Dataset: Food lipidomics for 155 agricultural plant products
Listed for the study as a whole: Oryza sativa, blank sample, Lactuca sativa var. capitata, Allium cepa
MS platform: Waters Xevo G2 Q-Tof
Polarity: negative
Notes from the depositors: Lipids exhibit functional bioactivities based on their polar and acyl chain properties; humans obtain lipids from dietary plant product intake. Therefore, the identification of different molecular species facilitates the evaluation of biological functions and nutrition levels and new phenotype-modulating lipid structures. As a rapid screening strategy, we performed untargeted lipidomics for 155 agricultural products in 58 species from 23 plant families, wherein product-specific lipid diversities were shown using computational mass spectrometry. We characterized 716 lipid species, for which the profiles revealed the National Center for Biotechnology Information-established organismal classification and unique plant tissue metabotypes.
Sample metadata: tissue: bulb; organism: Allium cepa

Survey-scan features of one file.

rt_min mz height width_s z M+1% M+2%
2.80 401.9196 3.9e2 2 - - -
2.80 223.8399 2.2e2 1 - - -
2.80 322.7117 5.6e2 2 - - -
2.80 670.4556 6.8e2 4 - - -
2.81 255.8225 6.1e2 4 - - -
2.82 320.7109 4.6e2 3 - - -
2.82 324.7132 2.4e2 5 - - -
2.82 162.8385 2.1e2 4 - - -
2.82 197.8076 6.0e2 5 - - -
2.83 144.8773 2.6e2 4 - - -
2.84 693.4452 6.2e2 3 1 35 -
2.84 164.8342 4.4e2 2 - - -
2.84 123.0502 3.6e2 2 - - -
2.85 195.8081 5.7e2 4 - - -
2.85 136.0490 2.9e2 3 - - -
2.85 695.4530 2.5e2 2 - - -
2.85 789.3994 2.3e2 1 - - -
2.85 199.8020 3.8e2 2 - - -
2.86 694.4586 4.0e2 1 - - -
2.86 127.0453 4.0e2 2 - - -
2.86 299.8716 2.6e2 4 - - -
2.87 220.8494 2.2e2 3 - - -
2.87 199.8074 4.0e2 2 - - -
2.88 256.2395 2.0e2 1 - - -
2.89 374.1318 3.7e2 2 - - -
2.89 320.7178 3.0e2 6 - - -
2.89 182.8333 2.5e2 2 - - -
2.89 318.7217 3.3e2 2 - - -
2.89 106.0410 2.4e2 3 - - -
2.89 355.1608 2.1e2 2 - - -
2.90 144.9245 2.5e2 3 - - -
2.90 142.8810 2.6e2 7 - - -
2.90 199.8017 5.1e2 2 - - -
2.93 697.4761 2.2e2 5 - - -
2.93 144.8770 3.2e2 3 - - -
2.94 322.7104 5.6e2 3 - - -
2.94 101.9308 1.9e2 6 - - -
2.94 441.9782 1.8e2 2 - - -
2.94 693.4528 6.3e2 3 1 41 76
2.94 177.9034 1.8e2 3 - - -
2.95 160.8419 4.0e2 2 - - -
2.95 299.8682 2.7e2 2 - - -
2.95 195.8110 5.6e2 9 - - -
2.95 320.7147 3.9e2 3 - - -
2.95 692.4354 2.2e2 2 - - -
2.97 259.8225 3.0e2 2 - - -
2.97 695.4691 3.5e2 6 1 47 -
2.98 257.8158 4.7e2 7 - - -
2.98 281.2482 3.7e2 3 - - -
2.98 255.8193 4.8e2 6 - - -
2.98 322.7124 5.8e2 2 - - -
2.98 106.0387 2.8e2 3 - - -
2.99 303.9349 2.4e2 2 - - -
2.99 124.0507 1.9e2 1 - - -
3.00 281.2443 3.1e2 3 - - -
3.00 320.7205 2.8e2 3 - - -
3.00 697.4865 2.0e2 3 - - -
3.00 137.0097 3.8e2 2 - - -
3.00 694.4512 2.8e2 4 - - -
3.01 123.0557 5.2e2 2 - - -
3.02 670.4587 6.4e2 1 - - -
3.02 144.8793 5.6e2 3 - - -
3.03 162.8378 3.2e2 2 - - -
3.03 263.8879 3.2e2 2 - - -
3.03 101.9358 4.2e2 4 - - -
3.04 120.0552 2.0e2 3 - - -
3.04 160.8385 2.4e2 2 - - -
3.05 136.0449 4.0e2 1 - - -
3.06 160.8456 3.0e2 4 - - -
3.07 693.4476 5.5e2 7 - - -
3.07 148.0503 4.2e2 2 - - -
3.07 200.8610 2.2e2 1 - - -
3.08 221.8450 6.2e2 3 - - -
3.08 692.4344 5.5e2 1 - - -
3.09 672.4657 4.1e2 6 1 35 -
3.09 671.4555 5.1e2 4 - - -
3.10 257.8146 3.2e2 4 - - -
3.11 112.9989 2.9e2 1 - - -
3.11 320.7193 2.9e2 6 - - -
3.11 101.9320 2.2e2 2 - - -
3.12 695.4628 3.4e2 2 - - -
3.12 160.8401 2.8e2 3 - - -
3.12 164.8367 1.8e2 4 - - -
3.13 692.4296 4.2e2 3 - - -
3.13 162.8397 2.2e2 5 - - -
3.14 691.4311 5.4e2 3 - - -
3.14 297.8687 2.8e2 2 - - -
3.14 585.3732 3.4e2 2 - - -
3.14 694.4466 3.2e2 2 - - -
3.14 144.9179 1.8e2 3 - - -
3.15 695.4580 4.4e2 3 - - -
3.15 137.0091 1.8e2 3 - - -
3.15 261.9945 1.8e2 2 - - -
3.15 148.0535 1.8e2 3 - - -
3.15 318.7155 2.6e2 2 - - -
3.15 769.4212 2.4e2 3 - - -
3.15 200.8592 2.7e2 2 - - -
3.16 611.3934 4.7e2 1 - - -
3.16 223.8337 3.3e2 2 - - -
3.16 692.4438 3.2e2 3 - - -
